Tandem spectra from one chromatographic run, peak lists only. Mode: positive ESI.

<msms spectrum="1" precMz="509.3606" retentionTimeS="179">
<peak_list>
  <p mz="89.060" intensity="16"/>
  <p mz="165.093" intensity="43"/>
  <p mz="389.233" intensity="100"/>
</peak_list>
</msms>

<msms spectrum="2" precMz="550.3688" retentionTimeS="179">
<peak_list>
  <p mz="119.083" intensity="7"/>
  <p mz="119.089" intensity="2"/>
  <p mz="120.085" intensity="10"/>
  <p mz="121.092" intensity="4"/>
  <p mz="129.050" intensity="3"/>
  <p mz="133.062" intensity="3"/>
  <p mz="264.137" intensity="4"/>
  <p mz="277.217" intensity="16"/>
  <p mz="382.207" intensity="2"/>
  <p mz="398.216" intensity="5"/>
  <p mz="533.279" intensity="87"/>
  <p mz="550.371" intensity="100"/>
</peak_list>
</msms>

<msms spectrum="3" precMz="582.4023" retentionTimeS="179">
<peak_list>
  <p mz="87.046" intensity="4"/>
  <p mz="121.061" intensity="5"/>
  <p mz="177.084" intensity="5"/>
  <p mz="277.217" intensity="2"/>
  <p mz="363.251" intensity="7"/>
  <p mz="582.396" intensity="100"/>
</peak_list>
</msms>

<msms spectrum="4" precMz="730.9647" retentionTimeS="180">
<peak_list>
  <p mz="57.076" intensity="19"/>
  <p mz="87.049" intensity="20"/>
  <p mz="121.066" intensity="23"/>
  <p mz="131.072" intensity="25"/>
  <p mz="133.090" intensity="38"/>
  <p mz="147.080" intensity="41"/>
  <p mz="165.090" intensity="19"/>
  <p mz="166.099" intensity="23"/>
  <p mz="175.097" intensity="35"/>
  <p mz="177.112" intensity="35"/>
  <p mz="233.191" intensity="46"/>
  <p mz="234.194" intensity="56"/>
  <p mz="265.171" intensity="13"/>
  <p mz="277.219" intensity="100"/>
  <p mz="278.215" intensity="53"/>
  <p mz="377.223" intensity="34"/>
  <p mz="397.244" intensity="16"/>
  <p mz="397.753" intensity="16"/>
  <p mz="407.206" intensity="27"/>
  <p mz="471.338" intensity="23"/>
  <p mz="577.403" intensity="25"/>
  <p mz="591.373" intensity="19"/>
  <p mz="603.411" intensity="26"/>
  <p mz="708.465" intensity="21"/>
  <p mz="709.489" intensity="14"/>
  <p mz="710.499" intensity="21"/>
  <p mz="713.510" intensity="80"/>
</peak_list>
</msms>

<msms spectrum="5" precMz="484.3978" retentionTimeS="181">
<peak_list>
  <p mz="57.073" intensity="4"/>
  <p mz="121.063" intensity="11"/>
  <p mz="183.105" intensity="6"/>
  <p mz="209.115" intensity="3"/>
  <p mz="271.153" intensity="70"/>
  <p mz="271.176" intensity="7"/>
  <p mz="323.225" intensity="5"/>
  <p mz="327.214" intensity="30"/>
  <p mz="355.247" intensity="29"/>
  <p mz="383.279" intensity="20"/>
  <p mz="411.314" intensity="27"/>
  <p mz="467.373" intensity="58"/>
  <p mz="484.403" intensity="100"/>
</peak_list>
</msms>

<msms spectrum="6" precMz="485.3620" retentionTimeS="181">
<peak_list>
  <p mz="57.073" intensity="8"/>
  <p mz="87.049" intensity="1"/>
  <p mz="89.060" intensity="3"/>
  <p mz="113.134" intensity="3"/>
  <p mz="121.063" intensity="3"/>
  <p mz="133.087" intensity="5"/>
  <p mz="147.081" intensity="1"/>
  <p mz="149.089" intensity="1"/>
  <p mz="163.111" intensity="2"/>
  <p mz="165.087" intensity="1"/>
  <p mz="177.107" intensity="2"/>
  <p mz="177.122" intensity="3"/>
  <p mz="221.139" intensity="1"/>
  <p mz="233.188" intensity="2"/>
  <p mz="259.211" intensity="2"/>
  <p mz="271.153" intensity="3"/>
  <p mz="272.169" intensity="2"/>
  <p mz="277.216" intensity="10"/>
  <p mz="309.183" intensity="2"/>
  <p mz="364.723" intensity="7"/>
  <p mz="384.270" intensity="1"/>
  <p mz="389.341" intensity="3"/>
  <p mz="420.786" intensity="17"/>
  <p mz="425.249" intensity="2"/>
  <p mz="468.372" intensity="3"/>
  <p mz="468.394" intensity="1"/>
  <p mz="476.848" intensity="6"/>
  <p mz="485.365" intensity="100"/>
</peak_list>
</msms>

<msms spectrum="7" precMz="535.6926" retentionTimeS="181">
<peak_list>
  <p mz="133.082" intensity="4"/>
  <p mz="233.189" intensity="10"/>
  <p mz="518.368" intensity="7"/>
  <p mz="535.692" intensity="100"/>
</peak_list>
</msms>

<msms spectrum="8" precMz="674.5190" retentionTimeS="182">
<peak_list>
  <p mz="89.061" intensity="1"/>
  <p mz="131.075" intensity="1"/>
  <p mz="133.086" intensity="2"/>
  <p mz="147.076" intensity="1"/>
  <p mz="149.087" intensity="1"/>
  <p mz="177.107" intensity="1"/>
  <p mz="177.119" intensity="1"/>
  <p mz="209.120" intensity="1"/>
  <p mz="219.178" intensity="1"/>
  <p mz="221.162" intensity="1"/>
  <p mz="259.207" intensity="1"/>
  <p mz="261.222" intensity="1"/>
  <p mz="263.196" intensity="2"/>
  <p mz="321.239" intensity="1"/>
  <p mz="375.324" intensity="2"/>
  <p mz="419.361" intensity="1"/>
  <p mz="447.256" intensity="2"/>
  <p mz="457.312" intensity="1"/>
  <p mz="501.355" intensity="2"/>
  <p mz="503.324" intensity="4"/>
  <p mz="545.370" intensity="11"/>
  <p mz="559.371" intensity="2"/>
  <p mz="559.397" intensity="2"/>
  <p mz="657.488" intensity="17"/>
  <p mz="657.531" intensity="1"/>
  <p mz="674.517" intensity="100"/>
</peak_list>
</msms>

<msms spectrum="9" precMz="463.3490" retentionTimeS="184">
<peak_list>
  <p mz="57.071" intensity="8"/>
  <p mz="133.089" intensity="3"/>
  <p mz="177.104" intensity="4"/>
  <p mz="177.117" intensity="4"/>
  <p mz="233.191" intensity="3"/>
  <p mz="259.204" intensity="4"/>
  <p mz="398.786" intensity="9"/>
  <p mz="454.821" intensity="31"/>
  <p mz="463.352" intensity="100"/>
</peak_list>
</msms>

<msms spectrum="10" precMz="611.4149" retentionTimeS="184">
<peak_list>
  <p mz="57.073" intensity="1"/>
  <p mz="100.112" intensity="2"/>
  <p mz="103.041" intensity="2"/>
  <p mz="133.082" intensity="1"/>
  <p mz="177.111" intensity="1"/>
  <p mz="177.120" intensity="1"/>
  <p mz="219.177" intensity="3"/>
  <p mz="221.090" intensity="2"/>
  <p mz="602.933" intensity="2"/>
  <p mz="611.416" intensity="100"/>
</peak_list>
</msms>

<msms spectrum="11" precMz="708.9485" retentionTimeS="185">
<peak_list>
  <p mz="57.073" intensity="5"/>
  <p mz="89.061" intensity="11"/>
  <p mz="133.086" intensity="19"/>
  <p mz="147.080" intensity="7"/>
  <p mz="167.106" intensity="6"/>
  <p mz="177.112" intensity="17"/>
  <p mz="221.129" intensity="7"/>
  <p mz="233.188" intensity="27"/>
  <p mz="234.190" intensity="5"/>
  <p mz="255.159" intensity="5"/>
  <p mz="277.216" intensity="43"/>
  <p mz="278.223" intensity="9"/>
  <p mz="327.303" intensity="5"/>
  <p mz="579.334" intensity="5"/>
  <p mz="602.400" intensity="5"/>
  <p mz="691.461" intensity="100"/>
  <p mz="706.241" intensity="7"/>
</peak_list>
</msms>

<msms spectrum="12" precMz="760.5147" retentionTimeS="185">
<peak_list>
  <p mz="103.037" intensity="1"/>
  <p mz="147.075" intensity="1"/>
  <p mz="165.092" intensity="1"/>
  <p mz="177.092" intensity="1"/>
  <p mz="184.078" intensity="1"/>
  <p mz="233.190" intensity="1"/>
  <p mz="235.112" intensity="1"/>
  <p mz="267.127" intensity="1"/>
  <p mz="277.226" intensity="2"/>
  <p mz="379.250" intensity="2"/>
  <p mz="416.281" intensity="1"/>
  <p mz="519.237" intensity="4"/>
  <p mz="519.254" intensity="1"/>
  <p mz="577.387" intensity="2"/>
  <p mz="613.344" intensity="1"/>
  <p mz="631.370" intensity="11"/>
  <p mz="725.462" intensity="5"/>
  <p mz="760.524" intensity="100"/>
</peak_list>
</msms>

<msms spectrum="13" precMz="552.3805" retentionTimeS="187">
<peak_list>
  <p mz="57.077" intensity="7"/>
  <p mz="100.115" intensity="10"/>
  <p mz="119.086" intensity="37"/>
  <p mz="121.066" intensity="4"/>
  <p mz="133.090" intensity="8"/>
  <p mz="161.094" intensity="17"/>
  <p mz="165.090" intensity="13"/>
  <p mz="175.095" intensity="9"/>
  <p mz="191.113" intensity="8"/>
  <p mz="223.092" intensity="5"/>
  <p mz="245.196" intensity="10"/>
  <p mz="277.210" intensity="22"/>
  <p mz="283.179" intensity="5"/>
  <p mz="297.162" intensity="11"/>
  <p mz="327.296" intensity="12"/>
  <p mz="330.719" intensity="12"/>
  <p mz="476.304" intensity="14"/>
  <p mz="487.807" intensity="40"/>
  <p mz="515.375" intensity="15"/>
  <p mz="543.870" intensity="100"/>
</peak_list>
</msms>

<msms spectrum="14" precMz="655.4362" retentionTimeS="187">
<peak_list>
  <p mz="87.046" intensity="1"/>
  <p mz="121.063" intensity="3"/>
  <p mz="133.089" intensity="1"/>
  <p mz="147.068" intensity="1"/>
  <p mz="147.081" intensity="1"/>
  <p mz="165.089" intensity="2"/>
  <p mz="175.098" intensity="2"/>
  <p mz="209.117" intensity="1"/>
  <p mz="233.185" intensity="1"/>
  <p mz="233.196" intensity="1"/>
  <p mz="235.134" intensity="1"/>
  <p mz="277.217" intensity="3"/>
  <p mz="278.231" intensity="1"/>
  <p mz="335.224" intensity="1"/>
  <p mz="367.732" intensity="1"/>
  <p mz="525.186" intensity="2"/>
  <p mz="526.181" intensity="1"/>
  <p mz="526.193" intensity="3"/>
  <p mz="532.381" intensity="1"/>
  <p mz="532.396" intensity="1"/>
  <p mz="581.236" intensity="2"/>
  <p mz="582.255" intensity="11"/>
  <p mz="597.891" intensity="1"/>
  <p mz="638.288" intensity="5"/>
  <p mz="638.314" intensity="20"/>
  <p mz="646.939" intensity="1"/>
  <p mz="653.313" intensity="1"/>
  <p mz="655.440" intensity="100"/>
</peak_list>
</msms>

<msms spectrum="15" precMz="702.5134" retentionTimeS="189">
<peak_list>
  <p mz="89.063" intensity="1"/>
  <p mz="133.084" intensity="1"/>
  <p mz="147.075" intensity="1"/>
  <p mz="165.091" intensity="2"/>
  <p mz="191.083" intensity="1"/>
  <p mz="207.121" intensity="1"/>
  <p mz="221.141" intensity="1"/>
  <p mz="223.093" intensity="1"/>
  <p mz="235.117" intensity="1"/>
  <p mz="259.200" intensity="1"/>
  <p mz="267.118" intensity="1"/>
  <p mz="277.220" intensity="2"/>
  <p mz="291.190" intensity="1"/>
  <p mz="311.148" intensity="1"/>
  <p mz="335.221" intensity="1"/>
  <p mz="373.176" intensity="1"/>
  <p mz="379.243" intensity="1"/>
  <p mz="389.347" intensity="2"/>
  <p mz="423.275" intensity="1"/>
  <p mz="461.242" intensity="6"/>
  <p mz="515.364" intensity="1"/>
  <p mz="529.333" intensity="1"/>
  <p mz="555.357" intensity="1"/>
  <p mz="573.361" intensity="16"/>
  <p mz="667.475" intensity="1"/>
  <p mz="685.491" intensity="10"/>
  <p mz="702.514" intensity="100"/>
</peak_list>
</msms>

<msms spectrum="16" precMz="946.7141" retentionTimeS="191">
<peak_list>
  <p mz="367.282" intensity="2"/>
  <p mz="602.358" intensity="67"/>
  <p mz="847.639" intensity="1"/>
  <p mz="946.724" intensity="100"/>
</peak_list>
</msms>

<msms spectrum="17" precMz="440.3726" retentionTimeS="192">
<peak_list>
  <p mz="100.111" intensity="5"/>
  <p mz="121.069" intensity="19"/>
  <p mz="165.091" intensity="8"/>
  <p mz="169.034" intensity="4"/>
  <p mz="170.031" intensity="3"/>
  <p mz="209.115" intensity="9"/>
  <p mz="227.132" intensity="75"/>
  <p mz="311.230" intensity="16"/>
  <p mz="325.239" intensity="10"/>
  <p mz="339.211" intensity="3"/>
  <p mz="339.253" intensity="26"/>
  <p mz="353.267" intensity="6"/>
  <p mz="440.374" intensity="100"/>
</peak_list>
</msms>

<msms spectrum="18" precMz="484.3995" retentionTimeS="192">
<peak_list>
  <p mz="121.067" intensity="14"/>
  <p mz="133.087" intensity="6"/>
  <p mz="165.091" intensity="18"/>
  <p mz="177.113" intensity="9"/>
  <p mz="209.118" intensity="8"/>
  <p mz="219.175" intensity="4"/>
  <p mz="227.130" intensity="6"/>
  <p mz="271.154" intensity="78"/>
  <p mz="323.223" intensity="7"/>
  <p mz="327.214" intensity="4"/>
  <p mz="355.251" intensity="11"/>
  <p mz="369.265" intensity="100"/>
  <p mz="383.247" intensity="4"/>
  <p mz="411.317" intensity="6"/>
  <p mz="467.371" intensity="44"/>
  <p mz="484.403" intensity="95"/>
</peak_list>
</msms>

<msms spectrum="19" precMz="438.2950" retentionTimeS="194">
<peak_list>
  <p mz="94.989" intensity="4"/>
  <p mz="113.000" intensity="20"/>
  <p mz="169.024" intensity="76"/>
  <p mz="421.273" intensity="100"/>
  <p mz="438.296" intensity="48"/>
</peak_list>
</msms>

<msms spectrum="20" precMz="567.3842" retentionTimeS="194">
<peak_list>
  <p mz="57.074" intensity="3"/>
  <p mz="259.215" intensity="4"/>
  <p mz="277.225" intensity="6"/>
  <p mz="558.874" intensity="5"/>
  <p mz="567.390" intensity="100"/>
</peak_list>
</msms>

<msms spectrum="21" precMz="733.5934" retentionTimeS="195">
<peak_list>
  <p mz="89.061" intensity="5"/>
  <p mz="133.086" intensity="14"/>
  <p mz="134.089" intensity="2"/>
  <p mz="165.091" intensity="4"/>
  <p mz="177.112" intensity="10"/>
  <p mz="178.115" intensity="2"/>
  <p mz="209.117" intensity="3"/>
  <p mz="221.139" intensity="4"/>
  <p mz="233.191" intensity="2"/>
  <p mz="259.208" intensity="3"/>
  <p mz="265.165" intensity="2"/>
  <p mz="277.217" intensity="10"/>
  <p mz="278.221" intensity="8"/>
  <p mz="321.244" intensity="4"/>
  <p mz="322.249" intensity="3"/>
  <p mz="389.343" intensity="6"/>
  <p mz="390.345" intensity="11"/>
  <p mz="491.287" intensity="11"/>
  <p mz="492.289" intensity="15"/>
  <p mz="516.361" intensity="2"/>
  <p mz="560.390" intensity="4"/>
  <p mz="603.411" intensity="28"/>
  <p mz="604.415" intensity="100"/>
  <p mz="715.530" intensity="3"/>
  <p mz="716.540" intensity="92"/>
</peak_list>
</msms>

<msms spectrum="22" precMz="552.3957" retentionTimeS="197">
<peak_list>
  <p mz="57.069" intensity="3"/>
  <p mz="87.045" intensity="4"/>
  <p mz="121.069" intensity="1"/>
  <p mz="133.090" intensity="5"/>
  <p mz="161.097" intensity="2"/>
  <p mz="165.089" intensity="1"/>
  <p mz="177.110" intensity="2"/>
  <p mz="179.072" intensity="3"/>
  <p mz="233.186" intensity="1"/>
  <p mz="273.215" intensity="6"/>
  <p mz="277.217" intensity="5"/>
  <p mz="301.708" intensity="4"/>
  <p mz="313.197" intensity="1"/>
  <p mz="317.247" intensity="4"/>
  <p mz="383.284" intensity="3"/>
  <p mz="403.240" intensity="3"/>
  <p mz="427.306" intensity="7"/>
  <p mz="444.344" intensity="4"/>
  <p mz="471.351" intensity="6"/>
  <p mz="488.360" intensity="4"/>
  <p mz="532.396" intensity="19"/>
  <p mz="543.888" intensity="7"/>
  <p mz="550.648" intensity="1"/>
  <p mz="552.396" intensity="100"/>
</peak_list>
</msms>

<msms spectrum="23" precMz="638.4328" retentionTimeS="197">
<peak_list>
  <p mz="59.068" intensity="16"/>
  <p mz="393.083" intensity="21"/>
  <p mz="582.242" intensity="38"/>
  <p mz="582.261" intensity="19"/>
  <p mz="582.286" intensity="100"/>
</peak_list>
</msms>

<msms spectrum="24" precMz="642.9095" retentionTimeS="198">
<peak_list>
  <p mz="57.072" intensity="76"/>
  <p mz="89.063" intensity="27"/>
  <p mz="131.065" intensity="37"/>
  <p mz="133.086" intensity="28"/>
  <p mz="147.081" intensity="44"/>
  <p mz="219.171" intensity="48"/>
  <p mz="233.174" intensity="25"/>
  <p mz="233.190" intensity="18"/>
  <p mz="234.191" intensity="37"/>
  <p mz="235.133" intensity="49"/>
  <p mz="235.200" intensity="92"/>
  <p mz="238.159" intensity="12"/>
  <p mz="275.198" intensity="100"/>
  <p mz="277.206" intensity="27"/>
  <p mz="277.224" intensity="27"/>
  <p mz="278.216" intensity="94"/>
</peak_list>
</msms>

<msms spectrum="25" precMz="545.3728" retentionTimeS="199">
<peak_list>
  <p mz="57.076" intensity="12"/>
  <p mz="87.052" intensity="6"/>
  <p mz="119.085" intensity="2"/>
  <p mz="121.064" intensity="5"/>
  <p mz="133.103" intensity="5"/>
  <p mz="277.142" intensity="7"/>
  <p mz="277.213" intensity="3"/>
  <p mz="397.195" intensity="16"/>
  <p mz="545.370" intensity="100"/>
</peak_list>
</msms>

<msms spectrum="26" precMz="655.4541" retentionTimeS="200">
<peak_list>
  <p mz="353.178" intensity="2"/>
  <p mz="526.175" intensity="2"/>
  <p mz="526.211" intensity="3"/>
  <p mz="581.257" intensity="3"/>
  <p mz="582.248" intensity="2"/>
  <p mz="582.279" intensity="4"/>
  <p mz="638.315" intensity="100"/>
  <p mz="655.453" intensity="31"/>
</peak_list>
</msms>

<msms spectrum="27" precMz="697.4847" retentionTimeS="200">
<peak_list>
  <p mz="88.111" intensity="8"/>
  <p mz="121.063" intensity="4"/>
  <p mz="277.204" intensity="2"/>
  <p mz="393.084" intensity="2"/>
  <p mz="581.264" intensity="17"/>
  <p mz="637.300" intensity="79"/>
  <p mz="637.346" intensity="30"/>
  <p mz="697.491" intensity="100"/>
</peak_list>
</msms>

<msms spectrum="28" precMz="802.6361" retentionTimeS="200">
<peak_list>
  <p mz="88.113" intensity="5"/>
  <p mz="131.065" intensity="1"/>
  <p mz="132.144" intensity="1"/>
  <p mz="233.193" intensity="2"/>
  <p mz="277.218" intensity="2"/>
  <p mz="784.528" intensity="3"/>
  <p mz="802.639" intensity="100"/>
</peak_list>
</msms>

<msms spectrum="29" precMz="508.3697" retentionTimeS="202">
<peak_list>
  <p mz="57.076" intensity="5"/>
  <p mz="89.062" intensity="5"/>
  <p mz="209.119" intensity="7"/>
  <p mz="273.210" intensity="3"/>
  <p mz="315.172" intensity="12"/>
  <p mz="491.294" intensity="11"/>
  <p mz="499.854" intensity="7"/>
  <p mz="508.362" intensity="100"/>
</peak_list>
</msms>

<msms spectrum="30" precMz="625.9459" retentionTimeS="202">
<peak_list>
  <p mz="57.073" intensity="45"/>
  <p mz="121.065" intensity="70"/>
  <p mz="133.087" intensity="22"/>
  <p mz="135.080" intensity="18"/>
  <p mz="147.078" intensity="29"/>
  <p mz="163.114" intensity="16"/>
  <p mz="165.093" intensity="71"/>
  <p mz="175.098" intensity="19"/>
  <p mz="177.124" intensity="19"/>
  <p mz="205.070" intensity="38"/>
  <p mz="209.121" intensity="27"/>
  <p mz="211.131" intensity="16"/>
  <p mz="233.190" intensity="100"/>
  <p mz="234.192" intensity="31"/>
  <p mz="277.217" intensity="99"/>
  <p mz="278.217" intensity="20"/>
  <p mz="279.161" intensity="15"/>
  <p mz="323.167" intensity="21"/>
  <p mz="337.149" intensity="19"/>
  <p mz="381.733" intensity="19"/>
  <p mz="383.277" intensity="15"/>
  <p mz="403.751" intensity="33"/>
  <p mz="404.252" intensity="23"/>
  <p mz="447.772" intensity="21"/>
  <p mz="504.282" intensity="18"/>
  <p mz="504.774" intensity="26"/>
  <p mz="561.339" intensity="16"/>
  <p mz="623.914" intensity="17"/>
</peak_list>
</msms>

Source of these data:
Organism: Rattus norvegicus
Strain: high capacity runner (HCR)
Treatment: 10 minutes exercise
Method: positive mode
Material: isolated skeletal muscle mitochondria (gastrocnemius)
Project: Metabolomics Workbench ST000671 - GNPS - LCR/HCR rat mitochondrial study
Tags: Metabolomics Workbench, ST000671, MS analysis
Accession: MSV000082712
